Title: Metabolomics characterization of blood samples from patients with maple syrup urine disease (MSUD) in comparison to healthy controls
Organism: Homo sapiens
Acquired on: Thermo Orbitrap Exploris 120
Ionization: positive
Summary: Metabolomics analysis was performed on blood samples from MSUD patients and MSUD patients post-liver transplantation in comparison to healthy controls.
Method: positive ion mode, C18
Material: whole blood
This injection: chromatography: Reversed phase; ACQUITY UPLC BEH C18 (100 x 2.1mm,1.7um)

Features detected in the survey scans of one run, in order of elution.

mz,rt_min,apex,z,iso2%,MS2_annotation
760.5840,6.50,3.4e7,1,12,PC 34:1; C42H82NO8P [M+H]+
444.4037,6.51,1.7e7,-,-,C26H54NO4+
256.2630,6.52,1.4e9,1,2,
561.5342,6.52,2.6e7,1,-,
537.5343,6.53,4.5e7,1,-,C34H69N2O2+
265.2522,6.55,2.1e8,1,2,C18H33O+
247.2416,6.55,9.1e7,1,3,C18H31+
226.2163,6.55,2.6e7,1,-,C14H28NO+
282.2787,6.55,6.2e9,1,2,
563.5500,6.55,4.3e8,1,8,C36H71N2O2+
730.5370,6.55,3.6e7,1,-,PC 32:2; C40H76NO8P [M+H]+
304.2607,6.55,1.7e7,-,-,
240.2318,6.55,1.7e7,1,-,
704.5215,6.55,1.4e7,1,-,PC 30:1; C38H74NO8P [M+H]+
212.2006,6.57,2.2e7,-,-,C13H26NO+
463.3384,6.60,1.7e7,1,-,
116.1435,6.61,2.8e7,-,-,
84.0812,6.64,3.0e8,1,-,
80.0499,6.64,1.9e7,-,-,
413.2655,6.66,2.8e8,1,4,
391.2835,6.66,1.0e8,1,-,
149.0232,6.66,9.0e7,1,-,
429.2394,6.66,3.4e7,1,7,
310.3099,6.68,9.8e8,1,2,
284.2943,6.68,4.2e8,1,2,
293.2834,6.68,3.6e7,1,-,
591.5813,6.69,3.2e7,1,-,
619.6125,6.69,2.1e7,1,7,
102.1280,6.69,3.3e8,-,-,
393.2969,6.69,6.0e7,1,4,
84.0812,6.72,2.7e8,-,-,
80.0500,6.73,1.6e7,-,-,
84.0812,6.76,2.5e8,-,-,
200.0471,6.78,1.8e7,1,36,Fenclonine; C9H10ClNO2 [M+H]+
414.3053,6.80,2.8e7,1,-,C19H44NO8+
84.0813,6.82,2.1e8,-,-,
80.0499,6.82,1.5e7,-,-,
338.3410,6.83,1.1e8,1,4,C22H43NO [M+H]+
102.1280,6.83,3.6e8,-,-,
312.3254,6.83,2.9e7,1,-,
103.1314,6.86,2.5e7,-,-,
88.1125,6.88,1.2e8,-,-,
139.1116,6.92,4.5e7,1,-,C9H15O+
245.1744,6.92,1.8e7,1,-,C13H25O4+
528.4974,6.92,1.7e7,1,-,C32H66NO4+
449.3594,6.93,1.4e9,1,4,
427.3775,6.93,3.6e8,1,4,C26H51O4+
465.3334,6.93,2.8e8,1,7,
444.4041,6.93,1.6e8,1,5,C26H54NO4+
121.1013,6.93,2.7e7,1,-,C9H13+
185.1171,6.93,2.1e7,1,-,C10H17O3+
875.7302,6.93,2.1e7,1,24,C52H100NaO8+
315.2524,6.93,1.8e7,1,-,C18H35O4+
514.4821,6.93,1.7e7,1,9,
535.3443,6.94,1.9e7,-,-,
103.1313,6.95,2.5e7,1,-,
758.5686,6.96,2.1e7,1,-,PC 34:2; C42H80NO8P [M+H]+
780.5506,6.97,1.6e7,1,-,
102.1280,7.01,3.8e8,-,-,
732.5527,7.02,1.7e7,-,-,
103.1313,7.05,2.6e7,-,-,
102.1280,7.08,3.7e8,-,-,
116.1435,7.08,4.6e7,-,-,
477.3905,7.09,2.1e7,1,-,
102.1280,7.14,3.7e8,1,-,
84.0812,7.14,1.7e8,-,-,
102.0917,7.21,1.8e7,-,-,
103.1313,7.22,2.5e7,-,-,
84.0812,7.23,1.8e8,-,-,
80.0499,7.26,1.4e7,-,-,
103.1314,7.29,2.6e7,-,-,
362.2223,7.30,2.2e7,-,-,
96.9221,7.30,1.5e7,-,-,
80.9483,7.32,1.5e7,-,-,
102.1280,7.33,3.7e8,-,-,
96.9222,7.33,1.7e7,-,-,
419.2608,7.34,1.3e8,1,-,
361.2190,7.34,1.2e8,-,-,
477.3025,7.34,6.1e7,1,-,
303.1773,7.34,4.6e7,-,-,
130.1590,7.35,3.1e7,-,-,C8H20N+
245.1356,7.35,1.9e7,1,-,
96.9222,7.38,1.9e7,-,-,
80.9483,7.39,1.9e7,-,-,
96.9222,7.42,2.3e7,-,-,
435.2347,7.42,1.7e7,-,-,
112.8959,7.45,2.8e7,-,-,
84.0812,7.47,3.1e8,-,-,
282.2786,7.48,6.1e8,1,2,
280.2631,7.48,1.1e8,1,10,
256.2630,7.48,6.2e7,1,1,
263.2365,7.48,2.0e7,1,-,C18H31O+
265.2521,7.48,2.0e7,1,-,C18H33O+
284.2943,7.48,1.7e7,1,-,
114.0915,7.48,1.7e7,1,-,
84.0812,7.49,4.1e8,1,-,
94.0455,7.49,8.2e7,-,-,
121.1224,7.49,2.9e7,1,3,
80.0500,7.49,2.5e7,-,-,
82.0656,7.49,1.7e7,-,-,
102.0917,7.50,2.3e7,-,-,
151.0351,7.51,2.3e8,-,-,
141.0063,7.51,6.9e7,-,-,
83.0379,7.51,1.9e7,-,-,
82.5376,7.55,3.0e8,1,-,
110.0089,7.55,7.7e7,-,-,
168.0252,7.55,6.2e7,-,-,
338.2087,7.55,2.1e7,1,51,
228.0825,7.55,2.0e7,1,17,
350.2532,7.55,1.8e7,-,-,
151.0351,7.55,5.0e8,-,-,
203.0609,7.55,1.2e8,1,10,
73.5323,7.55,1.1e8,-,-,
381.2509,7.55,5.4e7,1,47,
400.2817,7.55,3.4e7,1,49,
187.0562,7.55,3.1e7,1,17,
316.0140,7.55,1.6e7,1,46,
340.2242,7.55,1.6e7,1,51,
291.0073,7.55,1.4e7,-,-,
94.0454,7.56,6.1e8,-,-,
267.9827,7.56,4.3e7,1,-,
255.9567,7.56,1.8e7,1,53,
179.0681,7.56,1.4e7,-,-,
220.0946,7.57,1.1e8,1,47,
283.0193,7.57,5.5e7,1,85,
419.9652,7.57,2.0e7,1,66,
296.9831,7.57,1.9e7,1,40,
294.9861,7.57,1.5e7,1,-,
400.9342,7.57,1.4e7,1,67,
82.5375,7.58,4.0e8,-,-,
201.0637,7.58,2.4e8,1,-,
141.0063,7.58,2.2e8,1,44,
263.9885,7.58,1.5e8,1,94,
160.0373,7.58,1.4e8,1,44,
182.0328,7.58,1.4e8,1,45,
244.9576,7.58,1.0e8,1,87,
178.0477,7.58,3.9e7,1,44,
159.0169,7.58,3.6e7,1,48,
248.9519,7.58,3.0e7,1,16,
142.0071,7.58,2.7e7,1,32,
287.0135,7.58,1.5e7,1,12,
117.9906,7.58,1.5e7,-,-,
161.0376,7.58,1.5e7,-,-,
73.5323,7.58,1.7e8,1,-,
99.9801,7.58,2.3e7,-,-,
193.6542,7.59,3.7e7,2,-,
104.0608,7.59,1.5e7,-,-,
185.0952,7.59,1.5e7,-,-,
254.9863,7.60,1.1e8,1,64,
293.0480,7.60,5.4e7,1,55,
278.0116,7.60,1.8e7,-,-,
95.5459,7.60,1.7e7,-,-,
110.0089,7.61,2.0e8,1,15,
274.0171,7.61,1.6e8,1,59,
94.5471,7.61,7.6e7,-,-,
74.0327,7.61,3.7e7,-,-,
165.0871,7.61,2.7e7,1,-,
184.1180,7.61,2.2e7,-,-,
94.5439,7.61,1.9e7,-,-,
200.1129,7.61,1.8e7,-,-,
258.9809,7.61,1.4e7,-,-,
151.0351,7.62,1.2e9,1,15,
170.0660,7.62,9.7e8,1,15,
123.0404,7.62,3.7e8,1,1,
73.5323,7.62,2.8e8,1,-,
142.0712,7.62,2.4e8,1,1,
189.0969,7.62,1.2e8,1,2,
183.0976,7.62,1.0e8,1,-,
171.0662,7.62,1.0e8,1,8,
140.0555,7.62,7.5e7,1,16,
202.1285,7.62,5.9e7,1,17,
230.1233,7.62,5.0e7,1,-,
188.0765,7.62,4.5e7,1,14,
129.0396,7.62,3.9e7,1,-,
164.0666,7.62,3.6e7,1,17,
157.0582,7.62,3.5e7,1,15,
161.1020,7.62,2.7e7,1,-,
192.0615,7.62,2.3e7,-,-,
139.5271,7.62,2.1e7,-,-,
94.0454,7.62,1.2e9,1,-,
82.5375,7.62,7.6e8,1,-,
110.0089,7.62,2.2e8,1,14,
94.5458,7.62,1.4e8,-,-,
83.5363,7.62,1.3e8,-,-,
128.0192,7.62,8.3e7,1,-,
169.0456,7.62,3.9e7,1,17,
91.5427,7.62,3.6e7,-,-,
284.0460,7.63,4.6e8,1,26,
265.0151,7.63,2.9e8,1,28,
303.0768,7.63,1.5e8,1,25,
83.0379,7.63,1.0e8,-,-,
241.9991,7.63,7.6e7,-,-,
223.9886,7.63,7.5e7,1,31,
138.0273,7.63,5.4e7,1,16,
261.0300,7.63,4.1e7,1,26,
243.0195,7.63,2.9e7,-,-,
100.0246,7.63,2.7e7,-,-,
242.9999,7.63,2.2e7,1,12,
243.9966,7.63,2.2e7,1,-,
103.5608,7.64,1.6e8,1,-,
